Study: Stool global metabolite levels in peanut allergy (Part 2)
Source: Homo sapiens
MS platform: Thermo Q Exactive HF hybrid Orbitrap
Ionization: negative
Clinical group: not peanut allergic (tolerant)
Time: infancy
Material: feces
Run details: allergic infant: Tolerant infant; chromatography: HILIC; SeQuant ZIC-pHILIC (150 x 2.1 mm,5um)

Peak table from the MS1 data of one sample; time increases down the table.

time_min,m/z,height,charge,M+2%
8.15,202.0176,9.7e4,-,-
8.15,185.0928,9.6e4,-,-
8.15,287.2133,7.3e4,-,-
8.15,229.1080,6.4e4,-,-
8.15,247.1086,5.6e4,-,-
8.15,197.1179,5.2e4,-,-
8.15,287.0399,4.4e4,-,-
8.15,249.0550,4.4e4,-,-
8.15,217.1196,4.2e4,-,-
8.15,158.0649,4.0e4,-,-
8.15,245.1392,3.8e4,-,-
8.18,231.0506,1.4e5,-,-
8.18,218.1029,9.8e4,-,-
8.18,130.0592,8.0e4,-,-
8.18,187.0656,7.6e4,-,-
8.18,121.5465,5.7e4,-,-
8.18,201.0880,5.2e4,-,-
8.18,276.0992,4.7e4,-,-
8.18,115.0393,4.4e4,-,-
8.20,374.1358,2.5e5,1,-
8.20,345.1302,1.9e5,-,-
8.20,228.0875,1.5e5,-,-
8.20,176.0017,1.3e5,-,-
8.20,125.0350,9.7e4,-,-
8.20,135.0445,9.3e4,-,-
8.20,219.0507,9.2e4,-,-
8.20,503.2320,8.8e4,1,-
8.20,133.0500,8.3e4,-,-
8.20,100.0393,8.2e4,-,-
8.20,126.9043,7.7e4,-,-
8.20,181.0501,6.3e4,-,-
8.20,310.1049,5.6e4,-,-
8.20,255.1236,5.4e4,-,-
8.20,130.0503,5.3e4,-,-
8.20,243.0986,5.2e4,-,-
8.20,121.0572,4.9e4,-,-
8.20,93.0003,4.3e4,-,-
8.20,171.0442,4.2e4,-,-
8.20,127.0575,4.1e4,-,-
8.20,295.1047,4.0e4,-,-
8.20,149.0420,3.9e4,-,-
8.23,273.0881,9.5e4,-,-
8.23,164.0714,8.4e4,-,-
8.23,335.0620,7.9e4,-,-
8.23,192.0871,5.6e4,-,-
8.23,114.0553,5.0e4,-,-
8.23,200.0308,4.9e4,-,-
8.23,244.0281,4.9e4,-,-
8.23,145.0500,4.0e4,-,-
8.26,93.0448,3.3e5,-,-
8.26,186.5639,3.3e5,2,-
8.26,307.0671,2.1e5,1,-
8.26,413.1239,1.1e5,-,-
8.26,211.0720,7.7e4,-,-
8.26,98.0238,5.3e4,-,-
8.26,102.0633,4.8e4,-,-
8.28,263.0345,3.5e5,1,-
8.28,187.0608,2.7e5,1,-
8.28,176.0559,2.6e5,-,-
8.28,116.0708,1.3e5,-,-
8.28,149.9861,1.2e5,-,-
8.28,120.0496,7.0e4,-,-
8.28,216.0985,7.0e4,-,-
8.28,135.0445,6.6e4,-,-
8.28,128.0711,6.5e4,-,-
8.28,201.0515,5.9e4,-,-
8.28,125.9902,5.7e4,-,-
8.28,261.0614,5.7e4,-,-
8.28,130.0504,4.9e4,-,-
8.28,328.0703,4.4e4,-,-
8.28,92.0206,4.1e4,-,-
8.28,353.1464,4.0e4,-,-
8.30,93.0336,1.5e5,-,-
8.30,191.0559,6.8e4,-,-
8.30,125.0349,6.3e4,-,-
8.30,227.0670,6.3e4,-,-
8.30,308.1354,5.4e4,-,-
8.30,252.1351,5.2e4,-,-
8.30,255.1087,4.8e4,-,-
8.30,289.1407,4.5e4,-,-
8.30,419.0868,4.4e4,-,-
8.30,129.0914,3.9e4,-,-
8.33,124.9660,8.5e4,-,-
8.33,267.0987,6.9e4,-,-
8.33,266.1146,6.7e4,-,-
8.33,233.0665,6.5e4,-,-
8.33,201.0512,6.3e4,-,-
8.33,167.0347,6.1e4,-,-
8.33,259.0729,6.0e4,-,-
8.33,129.0551,5.4e4,-,-
8.33,148.0114,4.9e4,-,-
8.33,225.0643,4.6e4,-,-
8.35,239.0594,3.3e5,1,-
8.35,108.0494,1.9e5,-,-
8.35,99.0441,1.6e5,-,-
8.35,182.0454,1.0e5,-,-
8.35,207.0873,1.0e5,-,-
8.35,171.1021,6.0e4,-,-
8.35,159.0294,5.7e4,-,-
8.35,285.1093,4.9e4,-,-
8.35,402.1075,4.6e4,-,-
8.35,259.0722,4.3e4,-,-
8.35,273.6205,4.3e4,-,-
8.35,297.1568,4.2e4,-,-
8.37,119.0252,2.9e5,-,-
8.37,149.0467,1.6e5,-,-
8.37,346.0810,1.1e5,-,-
8.37,215.0863,9.7e4,-,-
8.37,346.1620,6.9e4,-,-
8.37,111.0191,6.7e4,-,-
8.37,246.0982,5.9e4,-,-
8.37,117.0186,4.2e4,-,-
8.37,145.0501,4.1e4,-,-
8.37,343.2351,3.9e4,-,-
8.39,158.0454,2.7e5,-,-
8.39,207.0505,1.5e5,-,-
8.39,188.0560,1.1e5,-,-
8.41,184.0725,2.2e5,-,-
8.41,100.0395,8.6e4,-,-
8.41,196.0723,7.6e4,-,-
8.41,197.0816,7.1e4,-,-
8.41,129.0551,5.2e4,-,-
8.41,131.0343,4.9e4,-,-
8.41,300.1201,4.4e4,-,-
8.43,168.0718,1.1e5,-,-
8.43,345.1014,1.0e5,-,-
8.43,138.0518,7.1e4,-,-
8.43,137.1038,5.1e4,-,-
8.43,210.0885,4.7e4,-,-
8.43,201.1242,4.0e4,-,-
8.43,195.0383,3.9e4,-,-
8.46,337.1517,2.2e5,1,-
8.46,136.0398,1.0e5,-,-
8.46,113.0348,8.2e4,-,-
8.48,140.9857,1.3e5,-,-
8.48,113.0236,5.8e4,-,-
8.48,207.0877,4.7e4,-,-
8.48,243.0509,4.5e4,-,-
8.48,155.0583,4.3e4,-,-
8.51,171.0408,3.2e5,-,-
8.51,171.0659,2.7e5,1,-
8.51,172.0612,2.0e5,-,-
8.51,251.0924,1.9e5,1,-
8.51,121.0288,1.5e5,-,-
8.51,214.1082,5.5e4,-,-
8.51,213.0512,3.9e4,-,-
8.53,261.0616,1.4e5,-,-
8.53,143.0457,1.3e5,-,-
8.53,157.0250,1.1e5,-,-
8.53,101.0235,8.9e4,-,-
8.53,293.1144,7.9e4,1,-
8.53,71.0127,7.0e4,-,-
8.53,156.5638,6.9e4,-,-
8.53,215.0671,5.2e4,-,-
8.53,100.0395,5.2e4,-,-
8.53,137.1040,4.7e4,-,-
8.53,187.0519,4.1e4,-,-
8.56,404.1674,9.6e4,-,-
8.56,119.0343,7.0e4,-,-
8.56,253.0718,4.1e4,-,-
8.56,300.1204,3.9e4,-,-
8.56,114.0553,3.9e4,-,-
8.58,245.0778,2.1e5,1,-
8.58,394.1468,5.2e4,-,-
8.58,344.1462,4.4e4,-,-
8.61,325.0904,5.1e4,-,-
8.61,136.0399,4.0e4,-,-
8.63,314.1360,1.5e5,-,-
8.63,195.0441,1.2e5,-,-
8.63,188.0840,1.0e5,-,-
8.63,257.1032,8.8e4,-,-
8.63,261.1343,8.3e4,-,-
8.63,281.0879,6.6e4,-,-
8.63,139.0507,6.5e4,-,-
8.63,119.0343,5.3e4,-,-
8.63,261.0993,5.2e4,-,-
8.63,170.0945,4.9e4,-,-
8.63,116.0360,4.3e4,-,-
8.63,145.0613,4.1e4,-,-
8.63,277.1293,3.9e4,-,-
8.65,247.1186,1.6e5,1,-
8.65,115.0757,1.3e5,-,-
8.65,265.0936,8.0e4,-,-
8.65,573.2526,7.0e4,1,-
8.65,447.1522,6.6e4,-,-
8.65,355.0775,5.0e4,-,-
8.65,96.9765,4.5e4,-,-
8.65,192.0521,4.3e4,-,-
8.65,88.0476,4.2e4,-,-
8.65,247.0935,4.2e4,-,-
8.65,233.0818,4.0e4,-,-
8.67,166.0538,2.4e5,-,-
8.67,243.0621,1.4e5,-,-
8.67,145.0136,1.1e5,-,-
8.67,180.0524,1.1e5,-,-
8.67,223.0721,9.9e4,2,-
8.67,191.0997,9.8e4,-,-
8.67,185.0563,8.6e4,-,-
8.67,286.1225,7.4e4,-,-
8.67,329.2194,7.3e4,-,-
